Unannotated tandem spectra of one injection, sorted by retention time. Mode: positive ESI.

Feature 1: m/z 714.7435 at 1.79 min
122.9245 / 100
190.9116 / 39
206.8856 / 32
242.9246 / 9
258.8989 / 67
274.8728 / 98
290.8474 / 12
326.8840 / 4
342.8607 / 9
394.8723 / 5
410.8470 / 9

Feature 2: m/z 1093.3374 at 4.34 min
85.0289 / 6
175.0386 / 6
207.0647 / 57
287.0544 / 100
369.1179 / 7
433.1122 / 22
746.2630 / 3

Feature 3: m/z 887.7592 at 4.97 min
147.0438 / 25
287.0543 / 100
288.0576 / 15

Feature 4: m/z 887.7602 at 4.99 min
147.0439 / 20
287.0544 / 100
288.0578 / 15

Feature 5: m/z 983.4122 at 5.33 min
166.0858 / 34
341.1481 / 39
453.1642 / 48
471.1752 / 43
594.2434 / 46
600.2313 / 32
606.2416 / 52
618.2435 / 54
624.2546 / 62
636.2546 / 100
707.3052 / 46
721.2834 / 33
725.3172 / 92
753.3090 / 63

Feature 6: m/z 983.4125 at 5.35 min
166.0861 / 44
341.1491 / 53
453.1646 / 64
471.1756 / 57
588.2328 / 39
594.2431 / 50
600.2339 / 41
606.2434 / 69
618.2438 / 59
624.2538 / 84
636.2538 / 100
707.3061 / 47
725.3165 / 96
753.3120 / 76

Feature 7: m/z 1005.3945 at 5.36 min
73.8800 / 4
73.9454 / 4
403.8452 / 5
432.8725 / 7
433.1302 / 48
514.5290 / 5
883.3311 / 18
889.7018 / 6
1005.3914 / 100

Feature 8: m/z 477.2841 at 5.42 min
97.1018 / 14
125.0960 / 19
189.1123 / 31
193.1218 / 33
227.1271 / 17
233.1527 / 16
267.1587 / 31
349.2167 / 22
357.2431 / 17
367.2262 / 53
385.2369 / 84
403.2480 / 32
459.2734 / 100
477.2891 / 54

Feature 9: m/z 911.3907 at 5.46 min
138.0911 / 39
166.0860 / 72
341.1494 / 59
453.1645 / 77
471.1748 / 75
594.2460 / 40
600.2330 / 43
606.2444 / 82
618.2439 / 62
624.2543 / 89
636.2546 / 100
707.3086 / 37
725.3171 / 69
753.3114 / 71

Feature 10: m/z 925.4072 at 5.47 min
166.0860 / 46
341.1490 / 57
453.1647 / 56
471.1771 / 61
534.2228 / 33
588.2333 / 33
594.2437 / 44
600.2323 / 36
606.2428 / 69
618.2435 / 45
624.2532 / 82
636.2536 / 100
725.3174 / 73
753.3094 / 55

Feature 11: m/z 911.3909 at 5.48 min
138.0912 / 39
166.0863 / 64
341.1471 / 35
453.1652 / 72
471.1757 / 62
594.2437 / 37
604.2272 / 30
606.2438 / 77
618.2429 / 58
624.2538 / 100
636.2539 / 66
721.2871 / 36
725.3201 / 68
753.3167 / 69

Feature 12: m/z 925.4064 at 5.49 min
138.0912 / 41
166.0862 / 55
341.1497 / 57
453.1645 / 63
471.1746 / 68
588.2358 / 40
594.2440 / 50
600.2318 / 44
606.2430 / 77
618.2430 / 59
624.2535 / 97
636.2541 / 100
725.3172 / 74
753.3110 / 55

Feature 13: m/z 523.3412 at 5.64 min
107.0857 / 25
121.1014 / 28
145.1009 / 23
149.1324 / 22
173.1327 / 29
187.1481 / 84
201.1634 / 29
213.1630 / 50
227.1784 / 37
241.1946 / 46
253.1950 / 28
267.2110 / 30
401.3199 / 26
523.3463 / 100

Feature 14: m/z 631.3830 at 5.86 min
141.0181 / 62
175.1482 / 50
187.1480 / 58
189.1633 / 48
191.1787 / 33
199.1477 / 100
201.1636 / 75
213.1632 / 50
217.1585 / 48
219.1747 / 36
231.1740 / 35
419.3294 / 82
437.3411 / 86
631.3887 / 79

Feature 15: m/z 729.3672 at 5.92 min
68.9747 / 2
82.9480 / 2
166.9426 / 2
283.1499 / 3
334.1710 / 3
334.2046 / 3
469.2047 / 11
501.2313 / 12
597.1661 / 3
624.2255 / 3
670.3557 / 4
675.8548 / 3
729.3651 / 100

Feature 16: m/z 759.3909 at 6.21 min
65.0452 / 4
82.9451 / 4
84.9787 / 5
89.9659 / 4
94.9917 / 5
184.0727 / 11
673.3899 / 8
715.3929 / 9
741.3765 / 16
759.3886 / 100

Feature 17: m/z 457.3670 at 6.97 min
95.0860 / 21
109.1013 / 19
159.1167 / 20
201.1635 / 42
203.1795 / 21
205.1584 / 14
207.1738 / 20
215.1799 / 31
219.1744 / 75
221.1899 / 28
233.1899 / 100
421.3456 / 45
439.3552 / 52
457.3641 / 82

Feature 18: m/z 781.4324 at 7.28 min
160.0295 / 3
184.0734 / 8
206.1185 / 3
269.1367 / 3
334.1597 / 4
334.1918 / 4
487.2144 / 12
519.5227 / 3
535.2863 / 17
670.3651 / 5
737.4057 / 5
746.3958 / 6
763.4451 / 3
781.4323 / 100

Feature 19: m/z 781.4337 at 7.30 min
79.0931 / 2
107.8711 / 2
184.0730 / 7
297.2139 / 2
455.0425 / 2
487.2150 / 11
535.2841 / 12
673.9200 / 3
737.4054 / 6
763.4289 / 3
781.4313 / 100

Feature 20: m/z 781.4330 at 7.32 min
72.9001 / 2
173.9875 / 3
184.0731 / 15
480.9637 / 3
487.2152 / 11
535.2867 / 10
551.2853 / 4
591.0889 / 3
612.3723 / 3
673.8881 / 4
737.4053 / 7
763.4205 / 4
781.4328 / 100

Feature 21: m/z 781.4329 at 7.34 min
70.0658 / 3
82.9342 / 3
184.0735 / 20
471.2145 / 4
487.2155 / 14
535.2867 / 9
654.8365 / 4
670.3951 / 6
737.4144 / 7
746.4907 / 6
756.1541 / 4
758.7357 / 4
763.4348 / 4
781.4329 / 100

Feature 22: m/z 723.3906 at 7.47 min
109.1016 / 1
174.8965 / 1
229.7886 / 2
248.2435 / 1
269.1725 / 1
307.0747 / 2
310.1239 / 2
413.1774 / 20
551.2859 / 11
625.3231 / 3
723.3912 / 100

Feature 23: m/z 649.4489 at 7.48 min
59.0498 / 3
131.1066 / 4
177.0880 / 86
193.1194 / 31
207.0986 / 50
223.1299 / 100
253.1403 / 60
269.1705 / 8
283.1508 / 3
299.1821 / 10
369.2245 / 5

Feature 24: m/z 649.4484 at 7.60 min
59.0500 / 4
93.0703 / 4
121.1015 / 3
131.1068 / 3
177.0881 / 100
193.1192 / 35
207.0986 / 54
223.1299 / 89
253.1403 / 58
269.1724 / 7
283.1503 / 4
299.1825 / 6
369.2218 / 9

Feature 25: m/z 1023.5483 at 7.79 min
627.2617 / 4
687.2837 / 4
697.3396 / 3
713.3325 / 11
895.4719 / 4
937.4751 / 100
977.5011 / 5
1005.5351 / 12
1023.5470 / 49

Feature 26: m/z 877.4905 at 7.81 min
81.0701 / 4
301.0873 / 4
349.1979 / 7
465.2106 / 8
541.2234 / 4
551.2808 / 6
567.2756 / 14
747.6186 / 4
749.4078 / 7
751.3829 / 7
791.4171 / 100
831.4525 / 11
859.4800 / 9
877.4872 / 51

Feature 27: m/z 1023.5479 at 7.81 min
627.2617 / 4
697.3430 / 4
713.3372 / 16
895.4619 / 17
897.4462 / 5
925.4716 / 4
937.4757 / 100
977.5095 / 6
1005.5385 / 14
1023.5455 / 57

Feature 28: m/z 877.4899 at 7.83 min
481.2018 / 8
535.2861 / 7
551.2842 / 21
567.2770 / 11
651.3303 / 8
670.3765 / 6
733.4095 / 14
749.4099 / 17
751.3991 / 10
775.4194 / 10
791.4157 / 100
831.4482 / 9
859.4805 / 13
877.4857 / 77

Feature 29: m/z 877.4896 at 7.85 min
301.0896 / 14
385.1816 / 11
429.1712 / 9
481.2002 / 8
535.2902 / 10
541.2215 / 25
551.2816 / 28
611.3017 / 10
623.2996 / 12
723.3937 / 14
749.4026 / 19
775.4220 / 9
791.4133 / 73
877.4873 / 100

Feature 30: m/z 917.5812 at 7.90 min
503.2424 / 23
521.2508 / 12
551.2698 / 11
552.2665 / 22
565.2437 / 31
579.2610 / 61
589.2427 / 9
606.2452 / 14
607.2534 / 39
621.2335 / 12
639.2807 / 100
799.5510 / 9
885.5518 / 34
917.5715 / 55

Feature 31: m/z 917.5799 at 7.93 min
503.2436 / 20
521.2557 / 10
551.2735 / 10
552.2785 / 22
565.2437 / 34
579.2606 / 54
580.2646 / 9
606.2460 / 13
607.2538 / 39
621.2313 / 9
639.2812 / 100
799.5452 / 10
885.5498 / 32
917.5744 / 50

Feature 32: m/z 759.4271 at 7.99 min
86.0970 / 1
184.0731 / 35
185.0765 / 5
247.1298 / 1
465.2088 / 19
535.2872 / 18
689.3491 / 1
759.4275 / 100

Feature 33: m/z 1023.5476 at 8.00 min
347.0940 / 3
627.2607 / 16
695.3222 / 5
713.3325 / 7
821.3932 / 4
839.4044 / 10
851.4020 / 100
867.3983 / 4
891.4356 / 7
919.4642 / 28
937.4748 / 71
977.5023 / 4
1005.5385 / 3
1023.5416 / 10

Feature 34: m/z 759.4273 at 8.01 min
184.0731 / 100
185.0766 / 14
465.2073 / 3
535.2892 / 3
759.4277 / 21

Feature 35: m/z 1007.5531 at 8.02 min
627.2616 / 6
697.3392 / 11
909.4780 / 4
921.4799 / 100
961.5087 / 4
989.5417 / 10
1007.5523 / 26

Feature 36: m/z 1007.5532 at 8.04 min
627.2588 / 5
697.3410 / 12
881.4497 / 10
909.4785 / 4
921.4801 / 100
961.5140 / 4
989.5421 / 11
1007.5485 / 39

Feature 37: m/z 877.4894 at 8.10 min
439.1920 / 13
465.2075 / 10
551.2806 / 5
651.3358 / 10
663.3340 / 86
679.3376 / 7
703.3668 / 5
705.3411 / 13
707.3909 / 6
731.3961 / 19
749.4057 / 29
773.4011 / 15
791.4142 / 100
831.4532 / 6

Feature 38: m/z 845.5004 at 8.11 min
81.0704 / 1
184.0728 / 2
243.0831 / 1
333.2029 / 4
535.2871 / 23
551.2822 / 11
683.4468 / 1
733.4146 / 1
747.4265 / 2
845.4999 / 100

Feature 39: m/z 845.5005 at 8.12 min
333.2030 / 3
535.2869 / 21
551.2819 / 14
747.4277 / 2
845.5000 / 100

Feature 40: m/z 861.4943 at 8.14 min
439.1939 / 9
465.2090 / 5
535.2878 / 19
551.2825 / 17
607.3063 / 5
663.3399 / 6
677.3517 / 5
733.4119 / 100
735.3917 / 14
763.4163 / 5
775.4213 / 68
815.4536 / 5
843.4786 / 14
861.4904 / 93

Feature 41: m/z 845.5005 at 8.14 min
317.2092 / 1
333.2039 / 3
453.2086 / 1
535.2869 / 21
551.2820 / 14
623.3026 / 1
747.4280 / 2
747.6891 / 1
775.4161 / 1
845.4999 / 100

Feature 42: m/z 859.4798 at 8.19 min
465.2085 / 11
533.2708 / 10
539.2080 / 4
549.2658 / 13
551.2798 / 7
731.3955 / 27
743.3994 / 3
761.4091 / 3
773.4067 / 100
813.4354 / 7
841.4680 / 10
859.4767 / 36

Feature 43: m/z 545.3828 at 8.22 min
67.0549 / 16
81.0340 / 22
81.0704 / 21
83.0860 / 19
93.0702 / 22
95.0859 / 21
107.0857 / 16
121.1012 / 24
135.1167 / 16
147.1167 / 17
193.1221 / 56
211.1325 / 55
527.3724 / 19
545.3871 / 100

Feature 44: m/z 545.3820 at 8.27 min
81.0340 / 26
81.0704 / 36
83.0860 / 24
93.0703 / 25
95.0859 / 30
107.0858 / 23
109.1014 / 23
121.1012 / 32
135.1167 / 19
147.1165 / 20
193.1221 / 80
211.1325 / 61
527.3718 / 36
545.3882 / 100

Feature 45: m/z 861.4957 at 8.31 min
453.2087 / 5
465.2088 / 28
533.2720 / 7
551.2840 / 12
647.3392 / 4
659.3406 / 5
665.3508 / 12
677.3505 / 12
689.3494 / 100
705.3704 / 6
757.4113 / 25
775.4230 / 59
815.4503 / 4
861.4858 / 7

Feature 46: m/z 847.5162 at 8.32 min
81.0702 / 1
85.0288 / 1
91.0394 / 1
93.0698 / 1
95.0857 / 1
109.1010 / 1
147.1168 / 1
335.2567 / 1
351.2141 / 4
519.2924 / 18
535.2893 / 1
551.2788 / 1
569.2921 / 13
847.5154 / 100

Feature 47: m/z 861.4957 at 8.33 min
453.2078 / 4
465.2089 / 24
533.2708 / 7
551.2832 / 10
659.3410 / 4
677.3495 / 10
689.3495 / 100
705.3506 / 4
729.3824 / 4
757.4115 / 23
775.4225 / 48

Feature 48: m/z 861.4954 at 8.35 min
465.2091 / 29
533.2720 / 9
551.2814 / 13
649.3196 / 17
659.3399 / 7
677.3491 / 10
689.3494 / 100
717.3831 / 6
729.3867 / 11
747.6585 / 7
757.4081 / 29
775.4203 / 55
815.4551 / 9
861.4963 / 12

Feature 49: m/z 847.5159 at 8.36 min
109.1012 / 1
335.2570 / 1
351.2133 / 5
519.2925 / 17
526.2283 / 1
536.2945 / 1
537.2941 / 1
568.2729 / 1
569.2906 / 18
747.7076 / 1
760.4288 / 1
761.4332 / 4
829.4983 / 1
847.5149 / 100

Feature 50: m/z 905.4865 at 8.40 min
520.2477 / 4
521.2493 / 5
522.2554 / 4
539.2571 / 4
567.2552 / 5
607.2847 / 4
608.2751 / 6
609.2657 / 4
626.2685 / 9
627.2676 / 20
681.3452 / 21
743.4284 / 4
887.5532 / 5
905.4776 / 100

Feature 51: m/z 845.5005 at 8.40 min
465.2091 / 9
535.2876 / 17
551.2837 / 5
689.3503 / 3
747.4250 / 4
759.4275 / 100
827.4900 / 9
845.4996 / 16

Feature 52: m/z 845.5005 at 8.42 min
465.2097 / 7
535.2877 / 25
551.2823 / 8
689.3510 / 4
719.3962 / 23
747.7186 / 6
759.4269 / 100
799.4662 / 6
827.4851 / 9
845.4965 / 47

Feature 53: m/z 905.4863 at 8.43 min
520.2437 / 4
521.2484 / 8
522.2537 / 4
539.2582 / 4
566.2457 / 4
567.2549 / 6
607.2850 / 4
608.2715 / 7
609.2612 / 5
626.2687 / 9
627.2654 / 34
681.3419 / 11
887.5604 / 5
905.4760 / 100

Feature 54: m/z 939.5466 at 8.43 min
556.1946 / 76
569.2019 / 6
597.1992 / 5
629.2233 / 100
661.2493 / 30

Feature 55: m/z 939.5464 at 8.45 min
556.1947 / 76
569.2021 / 6
597.1990 / 5
629.2234 / 100
661.2495 / 29

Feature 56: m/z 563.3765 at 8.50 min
95.0857 / 5
131.1060 / 6
177.0881 / 95
193.1194 / 12
194.0156 / 6
207.0987 / 100
223.1296 / 55
253.1407 / 64
257.9863 / 6
283.1519 / 34
329.1932 / 29
334.1748 / 13
334.2126 / 10
519.5750 / 6

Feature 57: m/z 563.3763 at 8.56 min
82.9229 / 7
135.0048 / 6
177.0878 / 99
193.1201 / 7
207.0987 / 100
223.1302 / 40
241.7295 / 6
253.1405 / 72
271.2108 / 9
283.1499 / 33
329.1936 / 31
334.1771 / 26
334.2423 / 8
453.9479 / 6

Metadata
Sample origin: Cladrastis kentukea
MS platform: Orbitrap Fusion
Material: leaf
Setting: botanical garden, adult live plants
Project: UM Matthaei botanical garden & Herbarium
